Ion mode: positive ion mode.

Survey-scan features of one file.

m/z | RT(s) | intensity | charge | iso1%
115.964 | 840 | 3.3e1 | - | -
145.956 | 840 | 2.5e1 | - | -
100.012 | 840 | 2.3e1 | - | -
256.922 | 840 | 1.2e1 | - | -
536.179 | 840 | 6.1e0 | - | -
157.998 | 840 | 5.1e0 | - | -
124.961 | 840 | 5.1e0 | - | -
282.907 | 841 | 1.0e1 | - | -
223.988 | 841 | 2.6e1 | - | -
144.992 | 841 | 1.2e1 | - | -
182.966 | 842 | 4.1e1 | - | -
186.982 | 842 | 3.3e1 | - | -
100.956 | 842 | 1.1e1 | - | -
102.507 | 842 | 5.1e0 | - | -
284.914 | 843 | 2.9e1 | - | -
101.011 | 843 | 1.3e1 | - | -
241.887 | 843 | 2.7e1 | - | -
313.895 | 843 | 9.1e0 | - | -
101.963 | 844 | 8.1e0 | - | -
554.432 | 844 | 7.1e0 | - | -
102.127 | 844 | 1.1e1 | - | -
487.355 | 845 | 1.4e1 | - | -
245.882 | 845 | 2.1e1 | - | -
639.121 | 845 | 1.6e1 | - | -
702.548 | 845 | 1.0e1 | - | -
795.557 | 845 | 9.5e0 | - | -
130.968 | 845 | 7.1e0 | - | -
160.976 | 845 | 4.1e0 | - | -
142.993 | 846 | 2.2e1 | - | -
280.244 | 846 | 1.1e1 | - | -
137.968 | 846 | 1.2e1 | - | -
125.970 | 846 | 8.1e0 | - | -
101.505 | 847 | 1.3e1 | - | -
526.430 | 847 | 2.3e1 | - | -
243.890 | 848 | 4.1e1 | - | -
483.274 | 848 | 3.5e1 | - | -
540.201 | 848 | 2.6e1 | - | -
965.515 | 848 | 1.0e1 | - | -
101.970 | 848 | 6.1e0 | - | -
616.565 | 848 | 4.1e0 | - | -
113.526 | 848 | 5.1e0 | - | -
541.191 | 849 | 3.5e1 | - | -
100.963 | 849 | 1.0e1 | - | -
640.120 | 849 | 8.1e0 | - | -
186.977 | 849 | 3.8e1 | 1 | 11
658.514 | 849 | 1.7e1 | - | -
659.503 | 849 | 7.1e0 | - | -
506.263 | 850 | 1.7e1 | - | -
685.133 | 850 | 1.0e1 | - | -
112.968 | 850 | 6.1e0 | - | -
548.514 | 850 | 4.2e0 | - | -
110.019 | 851 | 2.7e1 | - | -
537.181 | 851 | 2.2e1 | - | -
125.978 | 851 | 1.0e1 | - | -
112.517 | 851 | 2.9e1 | - | -
149.026 | 851 | 9.1e0 | - | -
140.994 | 852 | 4.2e1 | - | -
290.608 | 852 | 2.5e1 | - | -
578.198 | 852 | 1.5e1 | - | -
271.099 | 852 | 3.0e1 | - | -
703.559 | 852 | 6.6e0 | - | -
113.964 | 853 | 1.9e1 | - | -
110.021 | 853 | 1.8e1 | - | -
183.962 | 853 | 7.1e0 | - | -
186.982 | 853 | 3.7e1 | - | -
158.966 | 853 | 2.3e1 | - | -
639.131 | 853 | 2.2e1 | - | -
575.413 | 853 | 9.1e0 | - | -
571.466 | 853 | 7.1e0 | - | -
102.129 | 854 | 1.3e1 | - | -
182.963 | 855 | 4.2e1 | - | -
417.238 | 855 | 9.1e0 | - | -
302.982 | 855 | 1.7e1 | - | -
101.008 | 855 | 1.3e1 | - | -
117.961 | 855 | 1.0e1 | - | -
553.442 | 856 | 7.1e0 | - | -
289.616 | 856 | 4.1e0 | - | -
223.994 | 856 | 2.9e1 | 1 | 14
540.196 | 856 | 2.3e1 | - | -
685.122 | 856 | 9.9e0 | - | -
109.519 | 856 | 6.9e0 | - | -
153.952 | 856 | 4.1e0 | - | -
110.517 | 856 | 3.0e0 | - | -
506.253 | 857 | 1.6e1 | - | -
271.093 | 857 | 2.5e1 | - | -
592.600 | 857 | 8.1e0 | - | -
285.912 | 857 | 6.1e0 | - | -
542.182 | 858 | 1.5e1 | - | -
610.650 | 858 | 8.1e0 | - | -
498.499 | 858 | 7.1e0 | - | -
442.456 | 858 | 5.1e0 | - | -
142.990 | 858 | 2.2e1 | - | -
484.289 | 858 | 9.1e0 | - | -
146.986 | 858 | 6.1e0 | - | -
158.962 | 859 | 2.7e1 | - | -
483.269 | 859 | 2.5e1 | - | -
178.992 | 859 | 1.0e1 | - | -
674.666 | 859 | 5.1e0 | - | -
101.503 | 859 | 9.1e0 | - | -
110.517 | 859 | 3.0e0 | - | -
531.394 | 860 | 1.2e1 | - | -
188.983 | 860 | 9.1e0 | - | -
115.965 | 860 | 2.7e1 | - | -
467.266 | 860 | 2.2e1 | - | -
377.330 | 861 | 7.1e0 | - | -
575.400 | 861 | 7.1e0 | - | -
449.266 | 862 | 2.4e1 | - | -
543.208 | 862 | 9.1e0 | - | -
511.238 | 862 | 7.1e0 | - | -
482.482 | 862 | 6.1e0 | - | -
110.019 | 862 | 2.5e1 | - | -
114.012 | 862 | 8.1e0 | - | -
142.993 | 863 | 2.0e1 | - | -
117.957 | 863 | 1.0e1 | - | -
100.010 | 863 | 2.3e1 | - | -
537.188 | 863 | 1.5e1 | - | -
186.978 | 864 | 3.5e1 | - | -
702.518 | 864 | 6.1e0 | - | -
137.967 | 864 | 1.0e1 | - | -
378.356 | 864 | 9.1e0 | - | -
540.191 | 865 | 2.4e1 | - | -
270.605 | 865 | 1.3e1 | - | -
100.951 | 865 | 5.1e0 | - | -
111.658 | 865 | 4.1e0 | - | -
101.073 | 865 | 2.7e1 | - | -
165.990 | 865 | 2.3e1 | - | -
115.966 | 866 | 2.6e1 | - | -
138.976 | 866 | 9.1e0 | - | -
178.997 | 866 | 8.7e0 | - | -
682.142 | 866 | 7.6e0 | - | -
337.287 | 866 | 6.1e0 | - | -
641.113 | 866 | 1.4e1 | - | -
186.983 | 867 | 3.3e1 | - | -
112.836 | 867 | 3.0e0 | - | -
494.799 | 867 | 9.1e0 | - | -
594.599 | 867 | 8.1e0 | - | -
241.886 | 868 | 2.5e1 | - | -
506.464 | 868 | 9.5e0 | - | -
511.726 | 868 | 6.1e0 | - | -
128.949 | 869 | 5.1e0 | - | -
601.540 | 869 | 4.1e0 | - | -
100.013 | 870 | 2.1e1 | - | -
138.980 | 870 | 1.4e1 | - | -
113.966 | 870 | 1.4e1 | - | -
338.341 | 870 | 1.3e1 | - | -
101.507 | 870 | 1.2e1 | - | -
160.983 | 870 | 6.1e0 | - | -
101.958 | 870 | 4.1e0 | - | -
245.881 | 870 | 2.1e1 | - | -
140.959 | 870 | 9.4e0 | - | -
453.791 | 871 | 9.8e0 | - | -
102.085 | 871 | 5.1e0 | - | -
112.641 | 871 | 4.1e0 | - | -
685.137 | 871 | 1.0e1 | - | -
291.613 | 871 | 8.6e0 | - | -
965.549 | 871 | 7.1e0 | - | -
221.988 | 871 | 4.1e0 | - | -
271.096 | 872 | 2.2e1 | - | -
702.526 | 872 | 5.1e0 | - | -
147.930 | 872 | 5.1e0 | - | -
602.545 | 872 | 7.6e0 | - | -
224.990 | 872 | 6.1e0 | - | -
554.571 | 873 | 9.0e0 | - | -
284.915 | 873 | 3.4e1 | - | -
102.127 | 873 | 8.1e0 | - | -
507.268 | 874 | 2.4e1 | - | -
302.980 | 874 | 2.1e1 | - | -
244.896 | 874 | 1.6e1 | - | -
292.120 | 874 | 5.1e0 | - | -
110.520 | 874 | 5.1e0 | - | -
575.517 | 874 | 4.1e0 | - | -
448.262 | 874 | 4.2e1 | - | -
687.146 | 874 | 1.5e1 | - | -
113.964 | 875 | 1.0e1 | - | -
256.911 | 875 | 1.0e1 | - | -
467.440 | 875 | 7.1e0 | - | -
510.483 | 875 | 8.1e0 | - | -
111.976 | 875 | 7.1e0 | - | -
315.289 | 875 | 5.1e0 | - | -
256.270 | 876 | 3.0e1 | - | -
467.282 | 876 | 2.6e1 | - | -
552.543 | 876 | 8.1e0 | - | -
142.995 | 876 | 2.2e1 | - | -
114.014 | 876 | 8.1e0 | - | -
113.515 | 876 | 7.4e0 | - | -
182.962 | 877 | 4.0e1 | 1 | 15
715.194 | 877 | 1.4e1 | - | -
485.287 | 877 | 1.3e1 | - | -
468.274 | 877 | 5.1e0 | - | -
452.410 | 877 | 7.1e0 | - | -
304.974 | 877 | 6.2e0 | - | -
146.980 | 878 | 1.1e1 | - | -
182.187 | 878 | 9.1e0 | - | -
156.989 | 878 | 8.8e0 | - | -
284.914 | 878 | 3.2e1 | - | -
483.268 | 878 | 2.2e1 | - | -
506.462 | 878 | 1.1e1 | - | -
604.564 | 878 | 9.1e0 | - | -
595.598 | 878 | 5.1e0 | - | -
341.912 | 878 | 4.7e0 | - | -
